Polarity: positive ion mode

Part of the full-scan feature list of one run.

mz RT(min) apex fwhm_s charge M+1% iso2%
458.772 0.80 1.1e3 3 - - -
544.735 0.80 8.9e2 5 - - -
208.888 0.80 6.6e2 3 - - -
124.927 0.80 2.3e2 3 - - -
104.106 0.82 5.6e2 3 - - -
185.035 0.82 5.0e2 2 - - -
184.076 0.83 1.7e2 3 - - -
148.061 0.85 7.0e2 4 - - -
130.050 0.85 4.7e2 4 - - -
102.057 0.85 1.2e2 3 - - -
147.078 0.86 4.3e2 4 - - -
219.029 0.87 2.0e2 3 - - -
138.056 0.90 3.1e2 3 - - -
263.018 0.92 4.9e2 8 - - -
247.046 0.92 1.1e2 4 - - -
116.071 0.93 4.4e2 3 - - -
543.135 0.94 1.5e3 2 - - -
325.115 0.94 1.3e3 2 - - -
382.085 0.94 9.5e2 5 - - -
705.191 0.94 4.8e2 3 - - -
127.042 0.94 4.6e2 3 - - -
145.053 0.94 3.2e2 4 - - -
475.183 0.94 1.1e2 2 - - -
723.207 0.95 4.4e2 5 - - -
883.269 0.95 1.8e2 3 - - -
365.107 0.96 1.0e3 5 - - -
723.197 0.96 4.6e2 4 - - -
738.156 0.96 3.6e2 5 1 37 -
712.209 0.96 2.1e2 3 - - -
177.045 0.96 1.3e2 5 - - -
118.089 1.02 1.4e2 4 - - -
230.990 1.04 1.1e2 4 - - -
338.104 1.07 2.1e2 5 - - -
382.084 1.09 1.1e2 4 - - -
157.014 1.12 9.9e1 8 - - -
338.107 1.12 2.1e2 6 - - -
141.024 1.18 1.2e2 6 - - -
177.042 1.19 1.7e2 6 - - -
348.075 1.30 2.1e2 2 - - -
161.095 1.31 9.6e1 3 - - -
338.101 1.32 1.1e3 4 1 15 -
150.061 1.43 1.0e2 5 - - -
310.095 1.46 1.5e2 5 - - -
227.020 1.47 3.4e2 3 - - -
309.098 1.47 2.9e2 4 - - -
169.014 1.47 2.7e2 4 1 7 -
337.093 1.47 1.6e2 3 - - -
242.994 1.48 2.6e2 4 - - -
113.024 1.48 9.3e1 3 - - -
139.005 1.49 2.6e2 3 - - -
393.983 1.49 2.4e2 4 - - -
322.084 1.49 1.0e2 6 - - -
437.975 1.50 7.4e2 2 - - -
438.983 1.50 4.3e2 3 - - -
215.019 1.50 4.2e2 2 - - -
129.019 1.50 3.9e2 4 - - -
175.028 1.50 1.4e2 3 - - -
157.018 1.50 1.2e2 3 - - -
141.964 1.58 9.9e1 6 - - -
158.964 1.58 9.3e1 5 - - -
165.056 1.64 3.0e2 6 - - -
123.046 1.64 1.9e2 7 - - -
322.088 1.67 1.3e2 5 - - -
141.962 1.75 1.1e2 37 - - -
136.077 1.87 1.3e2 3 - - -
182.080 1.88 7.2e2 3 - - -
165.057 1.88 2.6e2 4 - - -
307.080 1.89 4.6e2 4 1 23 -
101.026 1.89 2.1e2 3 - - -
613.155 1.89 1.2e2 4 - - -
289.974 1.89 1.0e2 3 - - -
132.101 1.95 5.4e2 3 - - -
158.966 2.00 1.1e2 11 - - -
132.099 2.04 6.8e2 3 - - -
158.962 2.11 1.2e2 6 - - -
538.131 2.31 1.8e2 2 - - -
158.966 2.43 1.8e2 22 - - -
305.126 2.44 1.1e2 3 - - -
166.085 2.54 7.2e2 5 - - -
120.082 2.55 4.0e2 3 1 11 -
220.119 2.71 3.5e2 3 - - -
158.964 2.80 1.6e2 25 - - -
474.177 2.93 2.4e2 2 - - -
158.964 3.15 1.9e2 36 - - -
188.072 3.19 5.0e2 3 - - -
205.099 3.19 4.5e2 3 1 15 -
323.077 3.42 5.7e2 3 - - -
324.086 3.42 1.0e2 3 - - -
355.013 3.42 9.4e1 3 - - -
139.043 3.42 1.6e2 3 - - -
158.965 3.48 1.8e2 22 1 9 -
603.135 3.60 2.7e2 3 - - -
584.137 3.60 9.5e1 3 - - -
581.149 3.62 4.5e3 3 1 40 12
608.111 3.62 1.0e2 3 - - -
581.149 3.81 4.4e3 7 - - -
603.141 3.81 2.2e2 3 - - -
406.169 3.81 1.2e2 8 - - -
603.135 3.86 2.7e2 5 - - -
582.158 3.86 1.4e3 3 1 27 -
565.151 3.89 5.1e3 3 - - -
566.161 3.89 1.6e3 3 - - -
587.139 3.89 2.6e2 3 - - -
612.168 3.92 3.1e3 3 1 28 -
665.088 3.92 2.0e2 4 - - -
633.144 3.93 3.4e2 3 1 34 -
643.162 3.93 2.3e2 5 - - -
664.078 3.93 2.1e2 4 - - -
158.965 3.98 1.8e2 13 - - -
337.058 4.01 1.1e2 6 - - -
587.143 4.05 1.7e2 4 - - -
565.155 4.07 3.4e3 3 1 30 -
727.212 4.08 1.2e2 4 - - -
340.076 4.08 5.7e2 3 1 24 -
773.191 4.15 1.3e2 3 - - -
565.149 4.16 5.5e3 3 - - -
566.161 4.16 1.8e3 4 1 26 -
587.141 4.16 3.9e2 4 - - -
236.186 4.24 3.4e2 4 - - -
236.182 4.24 3.6e2 3 - - -
618.163 4.28 1.6e2 4 - - -
596.172 4.29 3.6e3 4 1 27 -
617.152 4.29 5.1e2 4 - - -
648.086 4.29 3.5e2 3 - - -
649.088 4.29 2.6e2 2 - - -
480.226 4.34 4.2e2 3 - - -
395.095 4.38 9.8e1 2 - - -
757.204 4.39 6.8e3 3 1 38 10
565.157 4.39 2.2e2 3 1 28 -
202.091 4.40 1.3e2 6 - - -
787.217 4.42 3.7e3 3 1 37 12
626.185 4.42 3.2e3 3 1 26 -
647.165 4.42 3.7e2 2 - - -
678.098 4.42 2.1e2 4 - - -
679.105 4.43 1.7e2 3 - - -
481.233 4.45 1.3e2 3 - - -
611.167 4.47 1.3e2 4 - - -
683.154 4.53 9.0e2 3 1 29 -
595.176 4.53 1.7e2 4 - - -
685.170 4.54 1.1e2 4 - - -
433.114 4.56 4.7e2 3 - - -
787.226 4.59 1.2e2 4 - - -
339.073 4.64 1.8e2 2 - - -
503.195 4.65 5.4e2 2 1 30 -
757.207 4.66 4.1e2 4 1 34 -
147.048 4.68 1.5e2 3 - - -
449.107 4.74 3.8e2 3 - - -
321.064 4.78 1.1e2 2 - - -
801.232 4.85 5.0e3 3 1 38 11
763.191 4.85 2.1e2 3 - - -
741.209 4.86 6.2e3 3 1 37 11
493.138 4.87 4.5e2 3 - - -
772.223 4.88 3.9e3 4 1 26 7
793.198 4.88 3.8e2 4 - - -
331.079 4.88 1.4e2 3 - - -
655.192 4.91 2.6e2 3 - - -
639.198 5.04 9.8e2 3 1 36 -
130.969 5.07 9.3e1 19 - - -
577.162 5.10 3.2e2 4 - - -
625.183 5.12 2.0e2 2 - - -
741.212 5.12 7.0e2 4 1 36 10
158.965 5.15 2.3e2 61 - - -
771.219 5.16 4.1e2 4 - - -
353.090 5.23 1.7e2 6 - - -
859.199 5.27 4.3e2 3 - - -
588.078 5.29 1.0e2 4 - - -
493.124 5.30 4.2e3 3 - - -
494.138 5.30 1.4e3 5 1 24 -
985.268 5.30 1.0e3 3 1 46 -
829.185 5.31 1.8e2 3 - - -
463.128 5.33 3.1e2 4 - - -
158.965 5.41 2.3e2 11 - - -
130.970 5.46 1.1e2 15 - - -
493.137 5.52 3.3e2 4 - - -
801.232 5.67 2.4e2 4 - - -
689.213 5.72 5.8e2 4 - - -
111.023 5.76 1.0e2 5 - - -
411.041 5.80 2.0e2 3 - - -
433.244 6.06 1.6e2 4 - - -
271.195 6.27 1.1e2 3 - - -
111.022 6.32 1.2e2 84 - - -
130.972 6.33 1.0e2 10 - - -
158.964 6.42 2.8e2 60 - - -
158.963 6.49 2.6e2 4 - - -
130.970 6.65 1.2e2 31 - - -
130.972 6.83 1.1e2 8 - - -
130.970 6.93 1.3e2 4 - - -
130.968 7.11 1.1e2 5 - - -
130.970 7.20 1.1e2 8 - - -
186.962 7.20 1.0e2 8 - - -
130.971 7.53 1.2e2 20 - - -
186.959 7.60 1.1e2 5 - - -
179.148 7.69 1.9e2 6 - - -
186.960 7.76 1.1e2 5 - - -
186.960 7.91 1.2e2 6 - - -
549.306 7.93 1.8e2 5 - - -
567.319 7.97 1.7e2 6 - - -
130.969 7.99 1.2e2 42 - - -
158.964 8.35 3.4e2 284 - - -
186.965 8.35 1.2e2 4 - - -
